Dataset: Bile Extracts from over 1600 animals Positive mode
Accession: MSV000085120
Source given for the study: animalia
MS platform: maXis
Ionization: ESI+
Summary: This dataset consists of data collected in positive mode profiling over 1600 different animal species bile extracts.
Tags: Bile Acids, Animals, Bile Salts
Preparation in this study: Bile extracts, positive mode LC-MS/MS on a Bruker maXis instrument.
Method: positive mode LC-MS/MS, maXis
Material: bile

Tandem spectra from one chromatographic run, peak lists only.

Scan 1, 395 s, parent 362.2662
strong (>30%): 95.0868 105.0317 105.0725 109.0996 119.0929 121.1055 129.0721 131.0931 133.1034 135.1178 145.1058 147.1181 157.1067 161.1296 171.1153 184.0754 187.1478 203.1424 203.1773 205.2003 211.1606 245.2290

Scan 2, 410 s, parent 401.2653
strong (>30%): 401.2615
medium (5-30%): 95.0924 107.0910 119.0889 131.0881 133.1005 147.1189 161.1342 173.1297 174.1071 185.1388 199.1473 215.1789 225.1649 227.1282 255.1780 293.2307 311.2270 351.9341 359.2980 399.2624 399.3085

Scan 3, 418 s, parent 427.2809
strong (>30%): 427.2790
medium (5-30%): 120.0803 369.2101
weak (<5%): 95.0933 98.9877 105.0666 114.0762 136.0834 159.1240 171.1183 255.2087 260.1046 305.2135 311.1346 316.3102 335.1880 337.1783 354.1930 360.2145

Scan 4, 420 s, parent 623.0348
strong (>30%): 393.9706 477.9876 540.0067 558.0192 623.0334
medium (5-30%): 269.9390 287.9437 289.9440 309.9548 331.9533 351.9585 373.9569 411.9763 413.9754 415.9732 455.9815 457.9817 475.9914 478.9861 539.8896 541.0099
weak (<5%): 311.9461

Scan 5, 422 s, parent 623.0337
strong (>30%): 477.9921 540.0056 558.0156 623.0330
medium (5-30%): 287.9487 289.9435 290.9288 331.9569 351.9590 353.9626 373.9575 393.9741 413.9781 415.9718 455.9896 457.9803 475.9952 478.9898 541.0114
weak (<5%): 292.9193 329.9639 391.9743

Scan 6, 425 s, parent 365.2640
strong (>30%): 365.2672
weak (<5%): 222.9870 296.2901 333.1973 363.2130 363.2446 363.2773

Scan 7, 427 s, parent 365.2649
strong (>30%): 365.2639
weak (<5%): 97.0692 119.0932 134.0235 147.1199 184.0742 191.1046 195.0209 210.1270 223.1689 227.0562 248.1466 249.1032 278.0820 334.2466 363.2530

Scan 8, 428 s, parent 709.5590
strong (>30%): 353.2646 379.2797
medium (5-30%): 354.2677 380.2844
weak (<5%): 355.2733 377.2672 378.3362 381.2854

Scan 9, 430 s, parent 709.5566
strong (>30%): 353.2647 379.2808
medium (5-30%): 354.2681 380.2827
weak (<5%): 351.2263 355.2736 377.2635 381.2921

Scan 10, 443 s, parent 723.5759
strong (>30%): 367.2803 379.2797
medium (5-30%): 184.0757 368.2799 375.2246 380.2832
weak (<5%): 367.2135 369.2151 369.2815 376.2272 377.2883 379.1947 381.2831 721.4545 721.5209 721.5583

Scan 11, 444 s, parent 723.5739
strong (>30%): 367.2840 375.2259 379.2814 380.2867
medium (5-30%): 114.0693 115.0654 184.0732 185.0754 195.0594 218.0956 333.1938 341.2982 368.2786 376.2302 377.2315 377.2679 380.2369 397.2289 720.5195 721.3796 721.4629 721.5129

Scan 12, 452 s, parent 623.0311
strong (>30%): 477.9885 540.0060 558.0135 623.0330
medium (5-30%): 289.9432 290.9291 331.9581 351.9593 352.9444 393.9699 413.9810 415.9725 455.9818 457.9851 475.9959 478.9912 541.0130
weak (<5%): 287.9477 291.9424 373.9637 395.9619 559.0223

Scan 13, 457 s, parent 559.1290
strong (>30%): 559.1326
weak (<5%): 104.1059 122.0625 184.0730 223.0580 225.0436 227.0146 227.0444 228.0493 285.0003 300.0435 300.0680 301.0102 301.0590 305.0124 314.2264 356.0726 357.0573 359.0445 373.0923 556.4367 557.3562

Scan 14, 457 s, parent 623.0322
strong (>30%): 477.9882 540.0078 558.0154 623.0321
medium (5-30%): 274.9323 287.9474 289.9413 291.9422 331.9531 351.9583 353.9532 393.9685 411.9826 413.9739 415.9687 455.9909 457.9830 475.9913 478.9887 541.0114
weak (<5%): 290.9272 559.0095

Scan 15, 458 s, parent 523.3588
strong (>30%): 184.0739 523.3581
medium (5-30%): 104.1090 209.0686 211.0984 252.2599 267.1315 313.2694 341.3050 521.2972 521.3522
weak (<5%): 138.1102 140.0521 140.0741 167.0701 185.0804 210.0728 212.0930 258.1172 265.0551 368.2190 506.3678

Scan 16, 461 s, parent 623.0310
strong (>30%): 477.9930 540.0049 558.0169 623.0337
medium (5-30%): 204.9761 269.9355 287.9477 289.9400 290.9260 331.9537 351.9572 354.9438 393.9724 395.9697 413.9776 415.9680 455.9921 457.9801 475.9913 478.9880 541.0079 602.0287

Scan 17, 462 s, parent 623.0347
strong (>30%): 477.9879 540.0067 558.0162 623.0305
medium (5-30%): 248.9842 289.9441 290.9311 331.9560 351.9561 353.9557 391.9788 393.9701 413.9768 415.9697 455.9865 475.9917 541.0087 559.0153
weak (<5%): 287.9471 291.9401 349.9644 393.9238

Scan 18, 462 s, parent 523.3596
strong (>30%): 184.0754 523.3604
medium (5-30%): 104.1095 211.0743 313.2584 521.3618 521.3949
weak (<5%): 107.0935 109.1064 125.0088 140.0504 151.0936 163.0945 185.0909 186.0807 195.0719 209.1167 258.1104 259.1210 490.4703 506.3597 520.3649

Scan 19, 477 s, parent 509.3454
strong (>30%): 509.3495
medium (5-30%): 109.0982 110.1042 147.0853 185.0709 197.0784 209.0976 253.1058 256.1835 313.2728 506.3252 506.3905 507.3625
weak (<5%): 105.0473 219.0075 276.1884 284.1443 339.2971 423.3484 507.2961

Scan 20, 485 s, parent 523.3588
strong (>30%): 184.0730 523.3617
medium (5-30%): 104.1100 121.1033 125.0057 181.0591 184.0453 185.0768 191.1827 211.0986 221.1156 237.1365 258.1093 265.1354 521.3961
weak (<5%): 153.0741 520.4792

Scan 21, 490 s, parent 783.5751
strong (>30%): 184.0754
medium (5-30%): 393.2950 394.2977 413.2625
weak (<5%): 146.9876 185.0799 301.1328 413.1690 414.2710

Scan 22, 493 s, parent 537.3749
strong (>30%): 537.3746
medium (5-30%): 225.1107 264.2670 313.2693 495.2981 496.3009 535.3965
weak (<5%): 95.0847 111.1221 125.0992 184.0770 184.8868 225.0781 239.2043 256.2645 281.0938 283.2724 284.2970 314.2852 428.3809 513.3106 518.4091

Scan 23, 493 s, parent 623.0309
strong (>30%): 477.9912 540.0041 558.0190 623.0285
medium (5-30%): 204.9714 254.1822 289.9458 311.9389 331.9513 351.9562 393.9679 394.9645 413.9767 415.9663 455.9844 457.9829 475.9919 541.0114 559.0125
weak (<5%): 247.9346 332.9384 395.9654

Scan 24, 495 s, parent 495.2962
strong (>30%): 495.3010
medium (5-30%): 95.0734 110.0967 135.0058 158.9592 184.0731 184.8851 237.1156 270.3285 424.3975 493.3611 493.4030
weak (<5%): 179.0964 197.0833 363.1120

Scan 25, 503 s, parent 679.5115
strong (>30%): 679.5139
medium (5-30%): 184.0786 185.0786 348.2977 367.2430 423.2410 423.2768 677.4329 677.4907
weak (<5%): 140.0817 189.0690 207.0980 289.1800 341.3209 347.2674 367.2068 388.3404 404.7664 507.3709 523.3558 538.4319 676.4810

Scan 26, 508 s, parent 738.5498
strong (>30%): 184.0734 738.5499
medium (5-30%): 135.0139 138.1243 270.9746 327.2239 329.2513 369.2669 441.2976 598.4232 601.5222 735.5126
weak (<5%): 122.1130 136.0642 185.0475 203.1770 222.1235 384.1641 576.4783 620.4756 736.3779 736.5542

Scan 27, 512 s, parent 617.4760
strong (>30%): 335.2198 391.9644 477.9975 539.9985 558.0103 615.4304 615.5804 617.4718
medium (5-30%): 121.1132 158.9777 176.0571 200.9577 206.0990 208.8881 213.1708 317.1974 325.2307 413.9686 532.1387 541.0043 547.2900 614.5544

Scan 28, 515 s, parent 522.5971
strong (>30%): 522.5939
medium (5-30%): 184.0764
weak (<5%): 95.0792 110.1001 185.0817 270.2990 271.3241 296.3315 298.3524 431.2751 457.3090 465.2334 506.5804 519.3867

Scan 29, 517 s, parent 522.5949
strong (>30%): 522.5971
medium (5-30%): 184.0739 184.8914 264.2709 296.3241
weak (<5%): 97.0739 106.0690 137.1011 163.1194 177.0835 219.0977 226.0445 268.3081 298.3410 394.1212 445.3468 519.4194 520.4029

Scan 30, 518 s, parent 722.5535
strong (>30%): 722.5535
medium (5-30%): 184.0759 185.0820 226.9592 539.5153 719.4787 720.6102
weak (<5%): 95.0489 126.0718 131.0885 151.0455 162.0455 186.0659 205.1609 271.1618 383.2499 388.3532 441.2896 442.2510 443.3148 705.5304 706.5007

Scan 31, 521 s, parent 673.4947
strong (>30%): 673.4990
medium (5-30%): 141.1414 184.0746 200.9551 221.1056 287.0110 315.2812 335.2078 347.2903 349.0565 349.2272 391.2518 393.2458 401.3186 405.3616 505.3551 671.4261 671.4698 671.5098

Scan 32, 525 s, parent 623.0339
strong (>30%): 477.9879 540.0076 558.0190 623.0286
medium (5-30%): 158.9672 236.2168 269.9353 289.9419 290.9254 329.9571 331.9416 333.9521 351.9628 353.9497 393.9742 413.9756 415.9813 416.9570 455.9867 475.9926 539.9328 541.0107

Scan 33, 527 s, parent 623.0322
strong (>30%): 477.9847 540.0026 623.0352
medium (5-30%): 125.9945 285.9473 287.9456 289.9496 290.9275 291.9397 331.9621 333.9443 351.9576 373.9606 393.9680 413.9796 415.9686 455.9841 457.9686 475.9804 541.0051 558.0144 621.4589

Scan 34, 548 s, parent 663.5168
strong (>30%): 663.5173
medium (5-30%): 351.2509 661.4877
weak (<5%): 158.9697 226.9508 239.2435 313.2660 321.2431 333.2361 334.2327 349.2282 352.2531 353.2465 381.2415 383.2462 407.2574 407.2817 408.2799 597.4426 660.4974 660.5284 661.3958

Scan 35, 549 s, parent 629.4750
strong (>30%): 629.4664
medium (5-30%): 209.1174 293.2007 313.2664 317.1495 317.1855 319.2223 320.2388 321.2298 325.2110 339.2845 345.2440 347.1985 349.2318 351.2269 373.2362 377.2662 559.4332 626.4305 627.4193 627.4733 627.5234

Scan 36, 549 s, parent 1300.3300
strong (>30%): 1300.3304
medium (5-30%): 300.0467 355.0652 356.0721 357.0637 359.0266 371.1092 373.0878 429.0882 431.0622 431.0918 445.1265 447.0991
weak (<5%): 106.9706 226.0447 303.0321 372.0912 429.0470

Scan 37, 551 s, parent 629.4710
strong (>30%): 629.4763
medium (5-30%): 159.1154 226.9504 313.2692 317.1965 319.2181 320.2299 321.2422 337.2759 347.1891 347.2179 349.2331 371.2250 374.2678 375.2450 377.2603 598.5908 626.4484 626.4986 627.3544 627.4578 627.5626

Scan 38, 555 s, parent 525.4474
strong (>30%): 525.4467
medium (5-30%): 158.9669 184.8890 261.1081 267.2183 319.0418 522.5870 523.4413 523.5944
weak (<5%): 184.0824 252.8781

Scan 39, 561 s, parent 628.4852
strong (>30%): 560.5002 561.4984
medium (5-30%): 561.4516 562.4764
weak (<5%): 560.3572 570.3979 625.4771 626.4334

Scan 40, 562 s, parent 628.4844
strong (>30%): 560.4953
medium (5-30%): 561.4987 562.4537 562.5025
weak (<5%): 158.9707 226.9511 323.1866 560.2979 560.3389 561.3421 562.4026 626.4724

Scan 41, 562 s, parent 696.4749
strong (>30%): 560.4980 561.5008
medium (5-30%): 158.9655 560.4214 561.4539 562.4070 562.4542 562.5042
weak (<5%): 96.0597 134.0310 161.0202 226.9695 247.2486 286.0375 292.9430 387.2949 398.2709 437.1805 464.2602 557.4169 563.4359

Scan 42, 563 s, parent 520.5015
strong (>30%): 264.2691
medium (5-30%): 158.9710 221.2126 226.9890 252.2730 253.2650 256.2664 265.2683 282.2776 283.2797 343.0013 474.2071 502.4922

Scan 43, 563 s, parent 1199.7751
strong (>30%): 1199.7749
medium (5-30%): 1197.7705
weak (<5%): 218.9932

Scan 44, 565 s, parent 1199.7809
strong (>30%): 1199.7793
medium (5-30%): 140.0777 294.9404
weak (<5%): 1005.1620 1197.3069

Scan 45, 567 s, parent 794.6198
strong (>30%): 794.6107
medium (5-30%): 158.9606 184.0753 200.9576 216.9251 226.9519 464.9687 542.9227 560.5081 661.5312 663.4880
weak (<5%): 205.1523 350.0962 364.9051 561.4894 659.4933

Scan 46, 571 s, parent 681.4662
strong (>30%): 613.4784 614.4796
medium (5-30%): 613.3836 615.4886
weak (<5%): 141.1029 175.0439 175.1583 176.0701 226.9279 290.2977 323.2085 368.1906 543.4382 563.5257 613.2837 614.2856 614.3399 678.5071 679.5148

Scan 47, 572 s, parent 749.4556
strong (>30%): 613.4852 614.4760
medium (5-30%): 216.9239 226.9521 613.3526 614.4030 615.4894 746.5632 747.5299
weak (<5%): 158.9698 239.2306 301.2058 709.3712

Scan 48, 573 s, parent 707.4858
strong (>30%): 639.4981 640.4946
medium (5-30%): 200.9546 327.2268 561.2985 638.4698 641.4414 641.4985
weak (<5%): 268.1501 277.1839

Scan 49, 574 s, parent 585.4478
strong (>30%): 585.4493
medium (5-30%): 158.9702 216.9001 226.9553 283.2039 305.1875 331.2198 529.3796
weak (<5%): 107.0850 134.9795 175.0757 178.0026 184.1278 228.1517 257.1377 305.1245 323.1970 415.4002 451.2343

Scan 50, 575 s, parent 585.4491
strong (>30%): 585.4494
medium (5-30%): 130.0779 158.9683 213.1324 227.1490 283.2014 305.1824 306.2002 331.1782 331.2262 529.3803 583.4731
weak (<5%): 278.2100 525.4479 582.4234

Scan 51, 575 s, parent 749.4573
strong (>30%): 613.4781 614.4788
medium (5-30%): 133.1095 135.0072 156.9911 216.9188 226.9510 269.2012 333.1884 335.2307 336.9242 613.3489 613.3959 614.3093 614.3647 615.4551 685.3954 745.5128 745.5519 747.4208 747.5867
weak (<5%): 335.2852

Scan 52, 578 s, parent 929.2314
strong (>30%): 929.2358
medium (5-30%): 158.9667 216.9200 226.9517 290.0463 297.0798 299.0574 326.0668 355.0677 356.0762 361.0284 371.1190 627.4407 627.5323 628.5299
weak (<5%): 140.0301 285.0045 359.0107 360.0356 361.2407 430.0858 689.4698

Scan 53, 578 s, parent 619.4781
strong (>30%): 413.9739 455.9936 477.9890 540.0031 558.0123 617.4659 617.5112
medium (5-30%): 140.9639 158.9661 184.9848 226.9537 247.9370 299.2129 331.9591 335.2548 339.2343 351.9604 354.9431 393.9570 415.9904 475.9967 478.9407

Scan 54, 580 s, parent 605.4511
strong (>30%): 193.1213 237.1136
medium (5-30%): 194.1237 605.4525
weak (<5%): 140.0580 162.0498 193.0343 194.0901 200.9529 216.9240 317.2090 323.1971 325.2030 349.2266 419.0108 541.4739 602.4525 603.5035

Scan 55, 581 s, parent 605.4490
strong (>30%): 193.1208
medium (5-30%): 194.1226 237.1071 325.2089 603.4585 605.4496
weak (<5%): 120.0002 147.1180 167.0592 177.0111 200.8967 200.9512 207.2070 299.0735 300.9521 323.1990 327.1663 349.2418 418.9884 535.4304 575.4003

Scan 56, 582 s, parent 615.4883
strong (>30%): 287.0048 331.2204 333.2376 334.2433
medium (5-30%): 167.0552 239.0910 284.9950 286.0113 299.0520 300.0617 301.0561 302.0578 332.1850 332.2231 333.1884 339.2393 355.0508 357.0672 358.0631 420.9926 613.4739 613.5549

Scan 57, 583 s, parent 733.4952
strong (>30%): 665.4581 665.5103 666.5063
medium (5-30%): 158.9681 226.9579 563.4751 565.4891 663.4866 666.4069 667.3972 667.5304
weak (<5%): 112.0946 132.9961 375.2432 731.2753 731.5500 733.4951

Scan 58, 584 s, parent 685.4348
strong (>30%): 685.4348

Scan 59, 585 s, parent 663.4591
strong (>30%): 439.2041 495.2652 496.2707 551.3263
medium (5-30%): 440.2057 552.3344 553.3308 607.3842 608.3936
weak (<5%): 383.1333 384.1523 440.0827 441.2195 497.2634 552.2291 609.3847 663.4557

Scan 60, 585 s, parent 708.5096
strong (>30%): 495.2635 551.3260 607.3903 639.4805 663.4461
medium (5-30%): 439.2035 440.2123 496.2650 497.2564 552.2418 552.3383 607.2536 608.3967 640.4703 663.3070 663.3589 664.4697 665.4387
weak (<5%): 551.1415 553.3258 609.3944 641.4849
